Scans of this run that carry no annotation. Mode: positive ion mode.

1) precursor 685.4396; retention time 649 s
m/z	I(rel)
685.4303	100
619.5051	13
683.5881	12
226.9537	9
617.5485	8
317.2136	8
355.0731	7
621.5289	7
318.2079	6
473.1439	6
167.0428	6
430.0713	6
244.9818	6
301.2002	5
205.0453	5
262.2592	5
373.0953	5

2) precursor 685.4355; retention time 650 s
m/z	I(rel)
685.4346	100
360.0141	12
359.0327	10
619.5243	10
239.0974	10
167.0592	9
226.9613	8
284.9880	8
355.0747	7
615.1427	7
299.0570	6
239.0588	6
250.0426	6
149.0109	6
207.1009	6
223.0802	6
617.5607	6
361.0113	6
153.0503	6
225.0478	6
683.5869	6

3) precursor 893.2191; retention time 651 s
m/z	I(rel)
319.2233	100
639.4907	34
613.4802	25
320.2324	18
614.4879	10
640.5069	9
641.5248	9
226.9563	8
577.5176	7
617.5124	7
158.9663	7
226.9278	6
613.4055	6
291.1958	6
321.2391	5
599.4922	5
639.4125	5
279.2273	4
611.4689	4
362.9064	4
359.2658	4

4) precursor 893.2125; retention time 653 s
m/z	I(rel)
319.2234	100
639.4946	34
613.4722	27
893.2208	16
614.4805	14
640.4947	12
321.2430	10
578.5130	9
577.5170	8
158.9674	7
319.1380	7
320.2292	7
226.9482	7
615.4553	6
599.4964	6
640.4506	6
320.2014	5
216.9288	5
641.5112	4
617.5157	4
352.9804	4
291.1731	4
591.4910	4

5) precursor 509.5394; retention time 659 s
m/z	I(rel)
509.5363	100
242.2831	36
270.3087	29
214.2525	22
242.2478	9
243.2898	9
271.3230	7
186.2246	4
256.2679	4
409.8136	3
216.2484	3
274.2703	3
507.4035	3

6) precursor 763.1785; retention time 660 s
m/z	I(rel)
763.1790	100
299.0627	12
301.0627	9
300.0596	9
167.0556	8
239.0917	6
361.0279	5
359.0293	5
360.0226	5
417.0262	4
225.0399	4
226.9517	4
357.0645	3
241.0984	3
430.0930	3
355.0734	3
356.0705	3
168.0582	2
416.0313	2
281.0509	2
283.0438	2
240.0987	2
302.0618	2
149.0444	2
226.0461	2
429.0810	2
362.0304	2
415.0239	2
301.0163	2
169.0600	2
227.0372	2
344.9686	2
431.0788	2
346.9760	2
285.9998	2
216.9303	1

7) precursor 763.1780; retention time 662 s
m/z	I(rel)
763.1778	100
299.0602	12
301.0604	8
359.0246	8
167.0543	7
239.0947	5
300.0609	5
361.0265	5
360.0253	4
225.0425	4
417.0333	3
240.0980	3
168.0566	3
356.0646	2
357.0695	2
285.0137	2
415.0327	2
430.0906	2
431.0821	2
355.0677	2
416.0365	2
362.0395	2
149.0472	2
169.0566	2
226.0501	1
241.0939	1
281.0535	1
226.9487	1
221.0873	1
418.0382	1
283.0595	1
302.0671	1
227.0423	1
344.9655	1
282.0421	1
504.0967	1

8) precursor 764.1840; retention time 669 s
m/z	I(rel)
764.1823	100
361.0243	17
299.0553	12
417.0197	10
301.0547	10
225.0446	10
300.0698	10
168.0462	8
294.9316	7
226.9508	7
363.0175	7
240.0977	7
283.0410	6
227.0445	6
239.0897	6
167.0622	5
762.6313	5
761.5797	5
303.0627	5
285.0095	4
358.0837	4
623.4797	4
359.0179	4

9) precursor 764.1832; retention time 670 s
m/z	I(rel)
764.1831	100
226.9514	32
301.0591	25
300.0590	21
167.0626	14
158.9673	11
361.0211	11
216.9272	11
299.0654	11
404.9309	9
228.0282	8
240.0909	8
362.0255	8
355.0767	7
275.1785	7
225.0334	7
169.0561	6
200.9531	6
761.6562	6
277.1279	6
761.7103	6
170.0252	6
481.8949	6
287.9663	6
368.9790	6
239.0806	6
300.0030	5
434.1725	5

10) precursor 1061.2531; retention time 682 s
m/z	I(rel)
1061.2533	100
1059.2585	66
226.9504	23
358.0707	12
357.0758	9
299.0663	9
158.9648	8
447.9054	8
430.0741	7
239.0991	7
1058.9048	7
518.9922	6
225.0471	6
319.2387	6
239.0777	6
362.9184	6
301.0722	6
300.0706	5
476.9954	5
355.0497	5
452.9561	5
705.7504	5
226.0477	5

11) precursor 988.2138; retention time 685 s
m/z	I(rel)
988.2130	100
226.9506	42
355.0722	40
372.1098	18
362.9274	15
921.7565	14
357.0719	13
362.0143	13
223.0581	12
447.8988	12
360.0365	11
641.4769	11
298.0814	10
922.2776	10
118.0931	10
923.7661	10
359.0339	10
566.8901	9
430.9077	9
356.0474	9
569.9366	9
785.5906	9
150.0851	9
294.9297	8

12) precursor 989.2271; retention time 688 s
m/z	I(rel)
989.2223	100
987.2062	97
987.1359	38
226.9410	11
300.0749	8
923.7634	8
287.0122	7
447.8807	7
362.9161	6
566.9044	6
356.0233	6
921.7454	6
922.7590	6
233.2021	6
204.9881	5
361.0189	5
379.9218	5
653.5175	5
987.0399	5
174.9522	5
389.0032	5
341.0240	4
921.7881	4
359.0634	4
642.5389	4
301.0657	4
226.8967	4
511.9483	4
243.9390	4
286.9836	4
225.0792	4
448.9170	4

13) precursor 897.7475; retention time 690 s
m/z	I(rel)
895.7345	100
897.7543	72
319.2208	30
641.5094	25
615.4901	24
226.9467	15
642.5165	15
895.6346	13
613.4640	13
200.9460	11
639.4702	11
639.5032	11
616.4916	10
158.9659	9
643.5187	8
270.9710	7
321.2235	7
615.4388	7
616.4482	7
614.4567	6
216.9221	6
577.5276	6
611.4614	6
320.2202	6
318.2050	6
333.9571	6
640.5072	6
642.4608	5
895.4016	5
895.5140	5

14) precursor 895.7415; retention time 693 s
m/z	I(rel)
895.7355	100
319.2200	67
641.5137	26
615.4879	18
616.5048	16
640.4963	12
639.4970	11
642.5076	11
226.9525	11
321.2353	9
641.4371	9
320.2293	7
200.9551	7
614.4685	6
158.9448	5
613.4905	5
578.5210	5
139.0345	5
170.9857	5
600.4993	5
643.5067	5
577.4904	4
577.5301	4

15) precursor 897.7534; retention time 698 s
m/z	I(rel)
897.7487	100
895.7330	94
319.2111	35
641.5086	31
615.4930	28
641.4621	21
616.5054	19
639.5052	14
613.4731	12
321.2322	12
640.4933	12
642.5073	12
270.9748	11
226.9498	10
895.5406	10
614.4704	9
615.4182	8
218.9115	8
599.4991	8
420.8783	7
291.1848	7
625.5012	7
362.9331	7
109.1096	6
320.2289	6
158.9682	6
412.9771	6
280.9641	6
372.8942	6
895.4686	5
321.2003	5
134.9968	5
177.1722	5

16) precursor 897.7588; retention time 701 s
m/z	I(rel)
897.7607	100
895.7545	72
615.5047	33
319.2279	25
226.9533	18
641.5122	15
641.4541	13
616.4994	12
319.1736	11
321.2267	9
639.4819	9
200.9522	8
614.4602	7
613.4926	6
642.4906	6
490.9032	6
490.9569	6
599.4834	5
640.5016	5
319.1204	5
261.1610	4
293.2073	4
329.0164	4
895.5842	4
270.9514	4
639.4131	4
643.5345	4

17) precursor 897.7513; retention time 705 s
m/z	I(rel)
897.7501	100
895.7314	94
615.4926	33
321.2379	26
319.2242	25
895.6622	20
641.4705	17
641.5287	16
613.4794	16
226.9486	16
616.4827	15
320.2260	12
639.4957	12
642.5029	11
135.0050	11
158.9630	9
617.5172	8
317.1975	8
270.9749	7
615.4083	7
641.4138	7
362.9004	6
640.4760	6
162.0333	6
639.4154	6
109.1074	5
895.5586	5
639.5406	5

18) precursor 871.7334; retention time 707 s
m/z	I(rel)
871.7336	100
869.7098	89
226.9551	58
615.4781	54
319.2241	39
158.9679	28
613.4842	23
321.2254	21
616.5098	18
362.9266	18
320.2302	11
291.1761	11
319.1900	11
123.1066	7
869.5327	6
614.4692	5
643.5287	5
95.0879	5
183.1386	5
295.1783	5

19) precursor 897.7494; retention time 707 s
m/z	I(rel)
897.7587	100
895.7233	59
615.5012	21
641.5159	20
226.9503	17
321.2393	17
895.6352	14
319.2107	13
639.4863	10
617.5023	10
642.4650	9
641.4584	8
616.5035	8
613.4639	8
577.5154	6
895.5695	6
320.2063	6
216.9240	6
135.0096	5
578.5352	5
322.2346	5
365.1338	5
270.9458	5
231.1487	5
227.9571	5
190.9475	4
362.9171	4
158.9671	4
680.5776	4
265.2505	4
319.1654	4
616.4289	4
296.0576	4
577.4698	4
268.9436	4
321.1801	4

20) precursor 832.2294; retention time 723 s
m/z	I(rel)
355.0691	100
299.0605	56
239.0947	53
167.0548	36
359.0264	30
225.0468	22
356.0626	22
358.9874	18
226.9529	18
300.0600	15
357.0716	15
430.0948	15
415.0367	14
240.0906	13
284.9986	12
158.9624	12
200.9512	11
374.0798	10
373.0812	10
362.9182	9
358.0711	9
418.9982	9
241.0981	9
360.0211	9
270.9784	8
286.0048	8
295.0981	8
417.0166	8
149.0426	8
301.0608	8
429.0716	7
281.0502	7
239.0513	7
355.0071	7
218.9265	7
267.0007	6

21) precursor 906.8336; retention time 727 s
m/z	I(rel)
226.9529	100
362.9261	31
430.9153	24
158.9663	19
837.1969	16
839.2033	15
294.9430	14
498.9031	11
838.1957	11
840.2017	9
841.1907	7
227.9565	5
566.8765	4

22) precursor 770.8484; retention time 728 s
m/z	I(rel)
226.9530	100
158.9665	17
362.9183	14
294.9372	7
430.9153	7
227.9553	4

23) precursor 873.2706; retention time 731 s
m/z	I(rel)
226.9521	100
362.9307	23
158.9600	17
430.9077	16
808.4822	15
336.9387	12
809.4958	11
871.7526	10
226.9049	8
200.9534	8
294.9430	8
227.9556	7
615.4268	6
294.9167	6
702.8804	6
299.0653	5
498.9014	5
216.9236	5
869.6905	5
430.8423	5
243.9448	5
375.2660	5
394.8759	5
634.8766	5
252.8847	4
185.9848	4
261.0717	4
395.8928	4
216.8811	4
475.0002	4
500.8808	4
611.5112	4
810.4892	4

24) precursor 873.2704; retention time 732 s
m/z	I(rel)
226.9531	100
430.9139	27
362.9232	25
158.9686	21
808.4835	14
200.9536	14
294.9333	10
498.9083	8
227.9601	7
336.9251	6
566.8597	6
326.9017	5
566.8937	5
472.9079	5
404.9200	4
464.8658	4
363.9368	4

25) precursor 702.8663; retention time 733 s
m/z	I(rel)
226.9512	100
158.9661	25
362.9271	11
430.9147	5

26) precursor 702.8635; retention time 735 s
m/z	I(rel)
226.9514	100
158.9656	25
362.9256	11
430.9155	5

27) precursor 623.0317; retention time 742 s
m/z	I(rel)
540.0045	100
623.0341	98
477.9914	48
558.0222	35
475.9904	24
413.9805	20
455.9895	17
393.9706	17
415.9751	16
541.0160	15
331.9530	15
393.9409	12
373.9616	11
269.9376	11
353.9518	10
457.9782	9
478.9709	8
245.9429	7
351.9590	7
289.9424	7
291.9492	7
559.0129	7
265.9470	6
287.9439	6
456.9865	6
288.9262	5
270.9805	5
354.9344	5
416.9616	5
539.9100	5
285.9511	5
391.9752	5
243.9478	4
329.9200	4

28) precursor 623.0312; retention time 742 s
m/z	I(rel)
540.0054	100
623.0323	81
477.9856	43
558.0195	27
475.9908	27
413.9774	19
393.9707	18
455.9826	17
415.9790	15
331.9494	12
541.0110	11
290.9282	8
351.9502	7
245.9368	6
477.9093	6
354.9377	6
269.9330	5
411.9828	5
329.9536	5
457.9743	5
125.9956	4
245.9054	4
373.9670	4
391.9825	4
289.9386	4
168.0054	4
416.9395	4
204.9791	4
309.9487	4

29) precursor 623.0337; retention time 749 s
m/z	I(rel)
540.0069	100
623.0327	80
477.9884	40
558.0154	32
475.9938	27
393.9716	21
455.9890	20
415.9699	18
413.9775	15
351.9597	11
331.9542	11
289.9448	11
541.0125	10
290.9240	7
353.9507	7
287.9436	6
291.9399	5
457.9781	5
329.9576	5
269.9355	5
395.9657	5
478.9878	4
373.9617	4
559.0089	4
349.9701	4
411.9856	4

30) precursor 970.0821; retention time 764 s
m/z	I(rel)
349.0563	100
644.0189	32
350.0564	17
350.0307	9
643.9034	8
261.2374	6
351.0283	5
645.8564	5

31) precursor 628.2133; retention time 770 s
m/z	I(rel)
301.1386	100
302.1449	17
349.0536	12
350.0677	8
149.0232	6
624.0410	6
319.1422	5
334.7747	5
484.2507	5
359.0078	5

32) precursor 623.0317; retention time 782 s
m/z	I(rel)
540.0056	100
623.0307	86
477.9897	38
558.0172	32
475.9925	26
393.9706	22
455.9845	21
415.9718	19
413.9788	14
331.9550	13
541.0056	13
457.9834	9
351.9628	9
289.9406	9
287.9491	6
329.9556	5
125.9949	5
333.9456	5
478.9897	5
353.9564	5
269.9373	5
311.9455	5
559.0214	4
373.9653	4
411.9799	4
291.9415	4
395.9633	4
290.9287	4

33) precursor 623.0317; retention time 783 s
m/z	I(rel)
540.0057	100
623.0327	94
558.0165	38
477.9877	38
475.9922	26
393.9693	24
455.9860	20
413.9774	16
415.9715	14
541.0092	14
331.9536	13
351.9581	9
289.9408	7
478.9842	6
291.9370	6
457.9843	5
395.9664	5
329.9585	5
287.9475	5
311.9457	5
353.9522	5
373.9655	4
269.9398	4
391.9748	4
352.9464	4

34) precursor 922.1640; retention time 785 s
m/z	I(rel)
301.1400	100
302.1450	21
303.1480	9
644.0012	7
301.0708	4

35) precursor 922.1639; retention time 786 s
m/z	I(rel)
301.1408	100
302.1433	16
301.0972	11
644.0054	5

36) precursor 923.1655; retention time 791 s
m/z	I(rel)
301.1409	100
302.1366	18

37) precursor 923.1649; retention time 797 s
m/z	I(rel)
301.1411	100
302.1400	28
644.0184	6

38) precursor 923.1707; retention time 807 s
m/z	I(rel)
301.1415	100
302.1463	25
643.9938	7
644.0332	4

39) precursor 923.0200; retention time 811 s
m/z	I(rel)
301.1384	100
302.1441	24
923.0275	15
301.0628	7
644.0104	5

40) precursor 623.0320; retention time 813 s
m/z	I(rel)
540.0045	100
623.0332	100
477.9882	41
558.0162	33
475.9940	26
393.9690	22
455.9886	21
415.9708	16
413.9747	16
331.9552	15
541.0079	11
351.9578	10
289.9436	9
457.9812	8
373.9655	6
478.9881	6
125.9938	5
269.9371	5
329.9586	5
353.9581	5
290.9299	5
287.9474	5
245.9371	4
291.9404	4
311.9460	4

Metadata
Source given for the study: animalia
Acquired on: maXis
Preparation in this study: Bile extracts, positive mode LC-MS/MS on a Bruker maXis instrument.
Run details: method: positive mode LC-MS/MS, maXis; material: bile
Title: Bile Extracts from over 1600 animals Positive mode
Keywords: Bile Acids, Animals, Bile Salts
Accession: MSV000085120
